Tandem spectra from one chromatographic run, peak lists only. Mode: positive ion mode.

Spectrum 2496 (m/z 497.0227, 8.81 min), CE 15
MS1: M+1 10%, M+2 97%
dominant:
108.939	187.044	189.045	212.893	214.097	225.211	239.100	254.115	256.219	276.296	310.976	347.409	368.974	404.095	440.193	458.539	473.058
intermediate:
121.090	254.784	404.062	432.259	468.660

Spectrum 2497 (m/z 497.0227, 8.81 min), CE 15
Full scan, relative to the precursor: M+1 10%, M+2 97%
dominant:
107.077	110.982	122.028	137.087	144.055	229.795	335.688	348.969	381.672	420.215	433.655	440.191	488.033
intermediate:
262.996	321.172	324.257	363.818	411.156	420.794	453.272	463.740	472.896

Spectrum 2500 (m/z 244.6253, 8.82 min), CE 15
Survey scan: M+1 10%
dominant:
123.931	135.110	148.972	150.081	159.049	162.955	174.792	195.201	202.969	207.050	209.064	225.082	230.082	232.866	233.848
intermediate:
99.014	156.915	172.961	179.870	182.015	185.086	191.166

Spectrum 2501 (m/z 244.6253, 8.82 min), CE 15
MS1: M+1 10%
dominant:
112.069	114.047	115.930	126.120	140.064	186.096
intermediate:
145.965	159.068	189.044	232.885

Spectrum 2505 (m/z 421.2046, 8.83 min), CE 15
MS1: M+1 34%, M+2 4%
dominant:
362.135	363.139
intermediate:
70.918	107.066	125.053	148.030	149.048	181.186	191.980	224.114	281.129	305.027	340.260	341.131	349.202	371.697	377.121	386.070	397.781	403.144	405.132	417.902

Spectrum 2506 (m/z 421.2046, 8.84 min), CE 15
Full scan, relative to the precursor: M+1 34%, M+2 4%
dominant:
362.136
intermediate:
73.976	77.033	82.060	178.109	179.202	180.187	190.039	224.110	259.985	289.148	319.245	320.124	324.239	344.124	362.162	362.176	363.129	363.136	364.137	367.958	421.204

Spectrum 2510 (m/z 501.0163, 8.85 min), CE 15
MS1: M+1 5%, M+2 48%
dominant:
294.307	401.209	444.183
intermediate:
72.047	95.099	136.985	137.005	139.969	161.069	361.140	374.135	378.199	389.781	394.710	410.711	413.002	423.708	426.715	432.898	437.659	445.168	465.230

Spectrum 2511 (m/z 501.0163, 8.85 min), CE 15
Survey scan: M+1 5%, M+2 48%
dominant:
367.715	402.178	444.169	444.184	475.223
intermediate:
136.035	157.088	164.093	175.096	179.108	193.120	204.130	332.688	353.270	398.167	426.176	441.187	445.183	446.149	462.532	463.751	497.225

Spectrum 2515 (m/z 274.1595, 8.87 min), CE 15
dominant:
78.979	140.061	153.070	167.054	176.813	178.076	180.092	190.043	193.956	206.101	234.009	239.759	245.058	249.754	252.106	257.010
intermediate:
53.011	125.144	139.945	149.052	153.178	220.197

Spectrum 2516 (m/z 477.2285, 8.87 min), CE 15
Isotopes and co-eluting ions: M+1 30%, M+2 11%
dominant:
418.157	477.228
intermediate:
66.987	138.944	146.998	208.891	248.777	252.108	319.134	343.218	349.193	363.798	389.788	401.150	417.170	419.151	419.160	419.189	420.138	420.147	446.130	474.194

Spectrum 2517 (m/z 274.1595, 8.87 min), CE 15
dominant:
119.064	136.066	155.079	206.104	206.152	252.103
intermediate:
77.032	109.079	117.130	143.060	151.048	176.990	178.073	182.106	212.058	236.113	263.154	271.813

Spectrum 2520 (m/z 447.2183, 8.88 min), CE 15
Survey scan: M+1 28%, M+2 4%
dominant:
222.132	387.165	388.150
intermediate:
97.093	137.085	137.090	164.097	165.080	223.136	249.139	250.124	388.172	389.152	447.224
minor:
123.036	166.082	210.099	235.006	268.134	278.234	390.155	440.740

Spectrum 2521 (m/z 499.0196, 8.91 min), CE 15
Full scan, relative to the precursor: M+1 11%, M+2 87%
dominant:
441.174	444.180
intermediate:
80.975	95.056	121.077	146.064	146.084	167.080	168.089	174.114	219.134	243.105	265.135	268.130	282.108	290.043	306.161	334.196	412.389	440.186	444.166	462.702

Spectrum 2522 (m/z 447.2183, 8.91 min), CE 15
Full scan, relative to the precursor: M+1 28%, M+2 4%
dominant:
222.133	388.150	447.221
intermediate:
112.068	165.081	249.142	387.167	388.168	389.151
minor:
97.095	147.069	164.097	223.135	300.069	389.163	396.723

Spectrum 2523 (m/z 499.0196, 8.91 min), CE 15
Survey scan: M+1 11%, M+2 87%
dominant:
371.153	440.188	444.187
intermediate:
119.063	179.032	189.041	191.116	233.107	254.979	278.152	280.081	306.143	306.154	345.425	354.131	398.370	406.159	426.163	441.191	444.172	446.232	448.124

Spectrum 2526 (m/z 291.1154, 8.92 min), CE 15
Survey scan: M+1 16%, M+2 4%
dominant:
125.099	171.100	291.117
intermediate:
56.053	69.085	71.966	84.075	102.872	108.073	110.085	147.884	160.151	187.024	194.116	204.022	204.992	206.010	212.864	218.061	227.030	249.073	260.721

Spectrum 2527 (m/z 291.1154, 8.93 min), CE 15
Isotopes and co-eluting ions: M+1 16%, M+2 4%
dominant:
125.098	171.097	189.044	214.020	256.784	291.112
intermediate:
69.029	85.077	117.046	134.982	141.024	151.063	154.043	163.009	169.018	184.028	214.080	224.077	226.119	234.096	251.904	263.056

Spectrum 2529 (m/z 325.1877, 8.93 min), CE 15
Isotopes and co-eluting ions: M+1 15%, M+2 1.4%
dominant:
196.096	210.127	266.120	325.187
intermediate:
75.067	105.063	121.031	150.092	197.949	199.889	204.120	238.132	239.112	248.109	267.127	267.146	269.128	273.874	291.222	292.129	311.119	319.183

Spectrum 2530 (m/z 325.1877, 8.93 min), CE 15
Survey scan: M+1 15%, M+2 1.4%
dominant:
266.117	266.123
intermediate:
107.079	111.073	117.063	121.057	124.065	146.084	175.101	178.109	181.062	189.045	190.074	192.121	208.110	210.099	238.127	268.136	305.212	308.044	309.673	325.187

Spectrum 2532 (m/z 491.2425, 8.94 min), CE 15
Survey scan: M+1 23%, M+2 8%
dominant:
432.172
intermediate:
138.084	154.038	219.085	237.097	276.138	294.147	386.165	414.159	414.166	432.216	433.173	434.177	491.242
minor:
138.089	167.084	198.225	201.078	291.006	419.465	434.153	434.166

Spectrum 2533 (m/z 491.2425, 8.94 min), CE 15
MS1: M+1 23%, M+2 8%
dominant:
432.172	433.176	491.243
intermediate:
211.978	294.146	386.174	414.166	415.170	434.174
minor:
135.109	163.099	164.131	191.096	209.100	213.266	266.158	276.140	294.363	295.153	386.163	431.157	435.172

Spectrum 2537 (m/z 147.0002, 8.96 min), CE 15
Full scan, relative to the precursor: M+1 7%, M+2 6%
dominant:
81.908	84.088	99.123	102.009	126.054	143.993
intermediate:
62.903	68.067	99.094

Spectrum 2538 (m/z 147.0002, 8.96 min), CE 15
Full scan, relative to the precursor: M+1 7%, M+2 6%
dominant:
95.079	132.708

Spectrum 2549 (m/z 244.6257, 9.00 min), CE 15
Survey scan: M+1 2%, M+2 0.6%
dominant:
105.980	129.862	143.894	179.806	198.053	207.050	224.078	227.849	235.279
intermediate:
78.980	95.075	95.878	121.054	162.882	166.077	166.189	177.931	189.040	207.056	212.950	218.079

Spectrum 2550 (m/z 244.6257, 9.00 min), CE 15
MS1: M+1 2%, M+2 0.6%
dominant:
127.894	147.095	149.090	189.040	190.063	227.122	234.035

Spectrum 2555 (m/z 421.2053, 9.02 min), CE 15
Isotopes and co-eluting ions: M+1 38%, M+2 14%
dominant:
362.138
intermediate:
97.058	196.113	196.122	224.111	225.121	271.788	279.728	298.922	307.299	316.990	331.209	341.677	358.971	359.158	362.130	363.141	363.149	376.904	396.349	405.255	412.384

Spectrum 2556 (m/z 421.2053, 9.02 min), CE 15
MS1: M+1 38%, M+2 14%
dominant:
154.111	196.116	224.112	362.134	421.201
intermediate:
97.056	110.056	112.068	152.097	167.064	171.090	197.087	262.787	323.653	362.106	363.141	372.003	380.381	384.932	395.983	407.466	412.040

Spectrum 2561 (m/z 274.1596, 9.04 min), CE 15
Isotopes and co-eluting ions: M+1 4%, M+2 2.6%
dominant:
75.051	83.893	96.922	100.968	107.053	120.094	142.173	153.917	166.042	187.994	192.093	205.114	206.923	208.021	210.181	215.089	224.078	224.114	246.845	251.117	251.125	263.152

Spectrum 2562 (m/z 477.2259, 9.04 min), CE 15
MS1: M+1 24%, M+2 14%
dominant:
400.150	418.157	419.154	477.228
intermediate:
124.125	151.063	236.115	280.128	324.080	340.098	360.004	362.033	368.810	371.376	379.126	404.136	418.176	419.167	420.156	441.052	455.931	465.571

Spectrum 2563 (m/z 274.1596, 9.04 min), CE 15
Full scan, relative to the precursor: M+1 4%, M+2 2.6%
dominant:
112.066	126.081	160.007	178.110	189.043	191.074	196.085	234.095	246.242	252.104
intermediate:
62.985	88.996	91.051	92.052	111.060	118.891	124.068	180.175	196.056	252.129	254.812	263.154

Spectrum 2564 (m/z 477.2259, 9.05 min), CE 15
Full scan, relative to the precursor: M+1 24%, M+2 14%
dominant:
418.154	477.225
intermediate:
105.063	121.092	134.088	138.945	151.062	180.133	194.106	254.124	280.133	282.119	318.123	351.185	372.157	374.138	400.152	412.030	419.168	420.142	421.134	447.656

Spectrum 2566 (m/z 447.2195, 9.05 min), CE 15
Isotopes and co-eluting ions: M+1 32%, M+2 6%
dominant:
222.133	388.149	389.153
intermediate:
112.067	164.096	165.079	249.143	387.166	388.170	390.152	447.215
minor:
97.095	137.087	193.121	194.100	223.133	239.192	270.059	368.074	390.017	390.163	391.161

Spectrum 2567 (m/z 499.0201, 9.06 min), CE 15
dominant:
99.061	165.076	190.107	193.116	218.152	256.234	262.071	262.180	306.147	347.946	354.871	375.742	388.146	398.937	440.182	440.190	441.182	441.194	444.171	444.181	465.767
intermediate:
313.334

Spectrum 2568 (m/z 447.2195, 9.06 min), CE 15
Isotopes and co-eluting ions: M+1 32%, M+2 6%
dominant:
222.132	388.150
intermediate:
165.079	249.142	387.164	388.176	389.153	447.217
minor:
108.076	152.097	164.096	223.133	254.751	265.332	389.169	390.133	390.149

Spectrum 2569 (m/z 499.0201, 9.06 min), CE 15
dominant:
213.040	379.767	440.185	441.193	444.167	444.178
intermediate:
93.103	112.069	164.093	175.114	191.105	211.128	222.133	224.081	247.125	248.113	324.199	440.194	442.877	444.197	448.136	461.676

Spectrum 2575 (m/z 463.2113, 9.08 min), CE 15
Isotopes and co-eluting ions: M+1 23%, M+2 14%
dominant:
404.144	463.213
intermediate:
102.003	263.137	268.133	273.254	290.893	292.936	294.347	321.298	334.656	341.401	352.655	397.893	403.898	404.702	404.769	405.145	421.367	430.354	439.411	441.751

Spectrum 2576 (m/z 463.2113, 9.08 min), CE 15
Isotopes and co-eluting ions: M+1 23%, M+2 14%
dominant:
404.145	463.215
intermediate:
111.071	111.076	138.043	147.002	164.067	187.824	188.860	220.119	225.075	255.025	266.119	267.114	293.772	302.796	362.204	387.152	388.154	405.141	423.728	438.719

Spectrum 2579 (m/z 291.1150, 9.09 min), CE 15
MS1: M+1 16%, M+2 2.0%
dominant:
125.099	171.101	258.100
intermediate:
74.092	78.980	81.066	84.073	126.100	131.077	143.080	146.996	171.034	172.006	173.098	189.041	197.121	207.056	216.053	235.127	257.131	261.155	275.186

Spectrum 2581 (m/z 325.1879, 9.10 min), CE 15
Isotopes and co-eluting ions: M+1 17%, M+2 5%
dominant:
266.120	325.190
intermediate:
68.034	86.093	92.919	131.005	135.069	153.078	171.809	183.112	214.211	220.117	222.897	223.141	224.768	228.280	234.036	239.128	248.747	251.103	256.972	268.136

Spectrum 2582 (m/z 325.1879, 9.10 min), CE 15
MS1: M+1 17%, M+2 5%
dominant:
266.120	325.188
intermediate:
86.122	89.913	96.075	111.073	147.072	163.058	182.071	189.050	190.171	191.026	192.124	197.164	210.130	224.113	229.086	238.125	256.079	267.112	268.130	284.820

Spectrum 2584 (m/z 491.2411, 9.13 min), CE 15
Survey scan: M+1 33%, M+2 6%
dominant:
432.173	491.245
intermediate:
119.077	145.090	152.096	162.113	163.101	168.054	173.082	234.098	266.158	294.148	295.146	386.165	386.172	414.167	431.156	432.155	433.167	433.177	447.220	491.234

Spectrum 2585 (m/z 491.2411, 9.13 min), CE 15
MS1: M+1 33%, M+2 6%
dominant:
294.148	432.172
intermediate:
191.091	266.153	295.155	433.176	434.173	491.240
minor:
149.085	181.109	190.111	276.137	414.158	431.159

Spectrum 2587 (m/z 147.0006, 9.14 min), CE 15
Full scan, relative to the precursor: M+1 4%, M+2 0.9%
dominant:
58.988	68.984	75.065	101.010	127.067
intermediate:
143.039

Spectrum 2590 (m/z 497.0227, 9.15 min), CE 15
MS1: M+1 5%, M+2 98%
dominant:
59.068	172.097	185.114	187.860	198.067	229.849	234.072	255.021	264.834	299.772	316.820	371.966	373.382	406.831	415.889	438.517	440.192	441.189	464.477	468.694	478.112	480.329

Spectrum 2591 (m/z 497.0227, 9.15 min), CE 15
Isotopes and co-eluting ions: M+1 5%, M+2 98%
dominant:
99.062	110.018	123.032	166.083	171.070	180.092	286.338	320.163	353.205	363.001	371.129	373.091	389.226	391.810	402.231	431.953	440.191	455.215	494.929
intermediate:
248.140	440.182	491.923

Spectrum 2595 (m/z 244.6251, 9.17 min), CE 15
dominant:
54.998	67.879	69.957	70.933	75.958	83.118	96.027	98.919	113.024	133.828	133.968	146.926	157.064	167.944	172.846	173.196	208.093	217.068	231.980	232.860
intermediate:
208.906	224.079

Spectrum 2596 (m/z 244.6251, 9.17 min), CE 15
dominant:
146.096	164.093	165.090	197.121	221.148	238.126
intermediate:
98.054

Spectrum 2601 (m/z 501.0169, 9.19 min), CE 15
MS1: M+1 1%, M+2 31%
dominant:
349.756	444.178
intermediate:
68.882	116.062	131.152	306.160	329.756	357.420	357.944	372.791	402.173	437.734	441.168	441.193	445.180	445.197	445.881	471.969	476.755	482.821	483.757	488.038

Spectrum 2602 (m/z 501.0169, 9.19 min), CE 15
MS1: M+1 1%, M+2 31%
dominant:
248.106	306.155	438.375	444.169	444.182	445.171	477.990	498.607
intermediate:
189.025	220.135	224.080	244.221	352.967	381.134	388.144	442.194	443.195	443.204	446.181	454.819	456.364	477.743

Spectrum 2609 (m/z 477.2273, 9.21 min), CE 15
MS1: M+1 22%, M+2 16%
dominant:
236.149	418.158	419.162	477.225
intermediate:
81.067	145.074	189.042	207.139	222.092	236.106	236.113	252.143	351.913	358.342	364.867	388.667	400.143	418.768	420.139	420.174	461.396	471.433

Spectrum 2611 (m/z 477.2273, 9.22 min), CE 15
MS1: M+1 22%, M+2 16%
dominant:
400.148	418.160
intermediate:
93.067	95.081	124.068	177.084	178.120	181.032	181.058	252.143	275.223	280.132	382.290	392.225	402.118	419.163	420.130	420.141	420.168	423.872	466.395	477.227

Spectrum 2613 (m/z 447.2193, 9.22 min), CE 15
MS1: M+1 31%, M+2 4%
dominant:
222.132	388.149
intermediate:
112.065	119.075	136.103	137.086	164.096	165.079	194.102	221.801	223.132	249.140	268.135	387.166	389.153	390.145	390.154	447.222
minor:
91.047	97.093	121.092	249.146

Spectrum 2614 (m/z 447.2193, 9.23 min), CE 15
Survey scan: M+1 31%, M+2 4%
dominant:
222.132	388.151
intermediate:
164.095	165.079	387.166	388.164	388.175	389.154	390.152	447.219
minor:
78.980	137.061	138.079	166.082	178.111	194.102	206.064	267.147	268.137	390.132	396.235	399.146

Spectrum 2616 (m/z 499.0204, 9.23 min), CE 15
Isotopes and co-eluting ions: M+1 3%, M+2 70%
dominant:
171.865	189.043	189.852	221.852	221.964	315.187	326.945	363.420	377.336	381.123	388.323	409.479	417.664	427.728	440.189	441.177	443.143	444.175	444.186	453.412	488.396	492.838

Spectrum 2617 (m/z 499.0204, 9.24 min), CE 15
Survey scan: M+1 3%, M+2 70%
dominant:
114.873	202.104	219.129	222.129	231.913	273.072	335.350	341.855	396.013	414.960	420.878	440.189	441.194	444.167
intermediate:
107.064	230.140	246.727	292.928	307.304	333.118	378.208	401.836

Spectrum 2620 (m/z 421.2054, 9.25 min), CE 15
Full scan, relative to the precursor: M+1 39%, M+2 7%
dominant:
154.112	224.113	293.862	362.133	362.142	363.141
intermediate:
100.896	125.098	134.956	152.096	155.109	164.095	167.058	180.091	195.981	208.192	238.071	301.814	341.863	386.658	414.495	421.205

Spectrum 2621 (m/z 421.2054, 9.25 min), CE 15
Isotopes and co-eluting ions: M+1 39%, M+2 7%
dominant:
224.115	362.136
intermediate:
102.872	109.095	134.984	138.085	139.066	166.075	167.060	196.122	199.910	309.770	321.120	328.099	346.138	352.194	362.809	363.135	363.143	364.128	364.153	421.206

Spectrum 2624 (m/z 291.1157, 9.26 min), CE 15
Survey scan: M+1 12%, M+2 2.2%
dominant:
125.098	126.103	291.117
intermediate:
75.908	108.075	108.910	109.056	129.931	161.035	161.060	177.086	189.046	203.823	222.788	228.797	229.873	231.097	234.092	242.217	263.772	280.261	285.225

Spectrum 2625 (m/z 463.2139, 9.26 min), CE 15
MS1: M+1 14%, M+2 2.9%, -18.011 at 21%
dominant:
404.146
intermediate:
120.989	153.079	165.076	178.112	196.244	211.136	220.115	222.134	247.130	266.114	294.932	336.273	346.822	387.188	388.142	388.149	393.102	403.213	405.142	405.913	463.216

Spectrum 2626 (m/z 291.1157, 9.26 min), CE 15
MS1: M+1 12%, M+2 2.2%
dominant:
125.100
intermediate:
84.073	110.090	126.103	127.014	132.986	138.049	147.000	148.103	150.046	158.048	171.103	189.034	189.043	200.951	215.038	219.214	229.074	236.165	291.118
minor:
171.038	208.080

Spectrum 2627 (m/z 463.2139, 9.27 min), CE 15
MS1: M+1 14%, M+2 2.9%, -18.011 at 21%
dominant:
404.143
intermediate:
120.988	128.062	142.044	153.082	181.072	187.065	215.060	220.116	237.146	266.126	283.181	386.138	388.182	389.145	405.142	406.156	407.155	440.149	441.384	463.209	463.219

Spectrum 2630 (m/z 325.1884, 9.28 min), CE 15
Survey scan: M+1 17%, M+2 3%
dominant:
238.125	266.120	325.190
intermediate:
93.030	93.064	96.015	107.078	123.002	146.998	153.080	159.007	163.065	167.107	181.075	182.064	193.129	198.905	267.122	269.128	269.139	300.196	306.196

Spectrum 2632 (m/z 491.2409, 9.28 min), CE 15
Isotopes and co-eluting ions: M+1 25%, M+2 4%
dominant:
432.173	491.238
intermediate:
51.979	119.077	121.095	163.101	191.096	191.181	203.131	206.099	224.112	230.819	231.845	266.158	276.141	294.150	353.966	386.177	414.167	415.170	433.178	434.167

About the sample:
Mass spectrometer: Waters SYNAPT G2-S
